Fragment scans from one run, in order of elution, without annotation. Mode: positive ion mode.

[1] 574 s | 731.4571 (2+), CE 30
731.4584 (61), 723.4460 (21), 722.9450 (44), 273.6779 (9), 251.6645 (12), 229.6516 (12), 221.1384 (16), 177.1120 (37), 133.0858 (100), 102.0674 (10)

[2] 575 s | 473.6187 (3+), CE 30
221.1383 (24), 199.1252 (14), 177.1121 (50), 155.0991 (10), 147.0650 (13), 133.0858 (100), 131.0700 (13), 124.0806 (11), 103.0389 (56), 102.0675 (20)

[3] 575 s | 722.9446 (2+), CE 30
251.6644 (9), 243.1514 (12), 229.6516 (12), 221.1385 (26), 207.6384 (9), 199.1252 (11), 177.1119 (41), 133.0857 (100), 131.0701 (8), 117.0909 (9)

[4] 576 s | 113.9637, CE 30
97.4250 (54), 80.5377 (14), 78.4051 (13), 68.9588 (13), 67.9841 (100), 65.7759 (13), 54.4344 (13)

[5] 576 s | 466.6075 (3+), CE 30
343.1654 (13), 221.1382 (17), 199.1251 (19), 177.1121 (48), 155.0990 (15), 133.0858 (100), 131.0702 (15), 124.0807 (21), 103.0389 (46), 102.0675 (31)

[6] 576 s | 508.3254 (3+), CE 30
496.9754 (11), 251.6645 (9), 243.1514 (15), 229.6516 (12), 221.1385 (27), 199.1251 (20), 177.1120 (49), 155.0989 (13), 133.0858 (100), 124.0806 (14)

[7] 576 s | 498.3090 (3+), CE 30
481.2897 (13), 480.9566 (11), 221.1387 (22), 199.1253 (14), 177.1120 (44), 175.0960 (12), 147.0652 (12), 133.0858 (100), 131.0703 (17), 103.0389 (49)

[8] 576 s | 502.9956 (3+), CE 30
731.9603 (9), 731.4566 (12), 722.9446 (10), 243.1513 (11), 221.1383 (24), 199.1250 (15), 177.1120 (46), 155.0990 (9), 133.0858 (100), 124.0806 (13)

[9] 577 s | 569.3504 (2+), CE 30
569.3547 (16), 560.8375 (12), 546.8398 (15), 221.1385 (12), 205.1069 (10), 177.1120 (25), 133.0858 (62), 89.0597 (100), 87.0441 (19), 80.0547 (9)

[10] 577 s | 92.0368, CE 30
89.0021 (61), 67.9182 (59), 67.9141 (100), 52.0188 (47)

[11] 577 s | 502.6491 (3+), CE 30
265.1649 (9), 251.6645 (8), 243.1516 (11), 229.6520 (9), 221.1386 (29), 199.1252 (18), 177.1122 (51), 155.0990 (12), 133.0859 (100), 124.0807 (15)

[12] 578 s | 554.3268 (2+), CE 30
554.3293 (47), 536.8120 (13), 221.1400 (12), 205.1067 (12), 177.1118 (22), 133.0859 (62), 117.0545 (17), 103.0389 (63), 89.0598 (100), 87.0441 (54)

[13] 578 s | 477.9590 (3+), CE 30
243.1519 (9), 221.1385 (24), 199.1252 (15), 177.1122 (50), 155.0991 (11), 133.0859 (100), 131.0703 (14), 124.0808 (14), 103.0390 (69), 102.0675 (21)

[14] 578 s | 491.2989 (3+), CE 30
283.1753 (6), 221.1385 (25), 199.1253 (21), 177.1122 (55), 164.1045 (7), 155.0991 (19), 146.0939 (10), 133.0859 (100), 124.0807 (17), 102.0676 (27)

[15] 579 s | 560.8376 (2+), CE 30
221.1387 (16), 205.1071 (10), 199.1253 (8), 177.1122 (28), 133.0859 (67), 117.0546 (7), 102.0677 (7), 89.0598 (100), 87.0442 (20), 80.0547 (8)

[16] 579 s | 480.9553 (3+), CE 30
221.1387 (26), 199.1252 (21), 177.1121 (50), 175.0964 (20), 133.0859 (100), 131.0703 (27), 129.0545 (28), 109.0573 (20), 103.0389 (31), 102.0676 (20)

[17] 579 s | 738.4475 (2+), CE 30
738.4484 (100), 729.9340 (23), 721.4293 (11), 720.9291 (25), 221.1385 (14), 177.1122 (33), 147.0650 (15), 133.0859 (92), 131.0703 (15), 103.0390 (72)

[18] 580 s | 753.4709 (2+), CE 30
753.4719 (74), 745.4596 (23), 744.9583 (42), 273.6780 (8), 251.6647 (13), 229.6520 (11), 221.1385 (16), 177.1122 (40), 133.0859 (100), 131.0703 (8)

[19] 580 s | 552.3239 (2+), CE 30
243.1514 (8), 221.1386 (20), 199.1253 (16), 177.1121 (40), 155.0992 (9), 133.0858 (69), 102.0675 (16), 89.0598 (100), 87.0441 (25), 80.0547 (15)

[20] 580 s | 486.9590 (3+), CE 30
243.1517 (11), 221.1386 (29), 199.1251 (18), 177.1121 (51), 155.0991 (12), 133.0859 (100), 131.0702 (15), 124.0807 (17), 103.0389 (54), 102.0675 (21)

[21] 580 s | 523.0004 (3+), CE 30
511.6499 (8), 251.6648 (10), 243.1516 (14), 229.6518 (13), 221.1385 (28), 199.1253 (21), 177.1121 (49), 155.0991 (10), 133.0858 (100), 124.0807 (13)

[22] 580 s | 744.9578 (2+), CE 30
251.6650 (8), 243.1515 (9), 229.6518 (12), 221.1386 (27), 207.6384 (7), 199.1253 (12), 177.1121 (45), 133.0859 (100), 131.0701 (8), 117.0910 (10)

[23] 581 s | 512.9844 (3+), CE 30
495.6313 (12), 243.1519 (11), 229.6519 (11), 221.1387 (22), 199.1254 (15), 177.1122 (46), 147.0652 (12), 133.0859 (100), 131.0703 (15), 124.0807 (12)

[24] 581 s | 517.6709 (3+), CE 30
753.9727 (10), 753.4742 (10), 243.1515 (13), 229.6522 (9), 221.1387 (26), 199.1252 (16), 177.1122 (51), 155.0991 (11), 133.0859 (100), 124.0807 (9)

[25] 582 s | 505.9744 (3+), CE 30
283.1753 (6), 221.1385 (24), 199.1252 (22), 177.1121 (51), 164.1047 (7), 155.0990 (20), 146.0937 (10), 133.0858 (100), 131.0702 (7), 124.0807 (16)

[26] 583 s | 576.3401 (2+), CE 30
576.3405 (54), 558.8242 (18), 205.1066 (11), 177.1118 (23), 147.0651 (14), 133.0859 (71), 117.0547 (17), 103.0388 (62), 89.0597 (100), 87.0441 (52)

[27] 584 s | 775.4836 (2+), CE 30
775.4851 (77), 767.4739 (30), 766.9717 (40), 273.6782 (8), 251.6644 (9), 229.6518 (10), 221.1387 (18), 177.1121 (38), 133.0858 (100), 131.0703 (9)

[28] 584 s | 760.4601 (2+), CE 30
760.4616 (100), 752.4502 (16), 751.9486 (27), 743.4471 (12), 742.9446 (17), 221.1384 (15), 177.1121 (38), 147.0649 (12), 133.0858 (100), 131.0703 (17)

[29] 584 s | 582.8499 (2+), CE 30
243.1516 (7), 221.1384 (18), 205.1070 (10), 199.1251 (9), 177.1121 (25), 133.0858 (65), 117.0546 (8), 102.0675 (7), 89.0597 (100), 87.0441 (22)

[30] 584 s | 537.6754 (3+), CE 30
265.1647 (10), 251.6644 (11), 243.1515 (13), 229.6519 (12), 221.1385 (30), 199.1253 (19), 177.1121 (47), 155.0991 (10), 133.0858 (100), 124.0808 (11)

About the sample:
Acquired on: Thermo Scientific Q Exactive Plus
MassIVE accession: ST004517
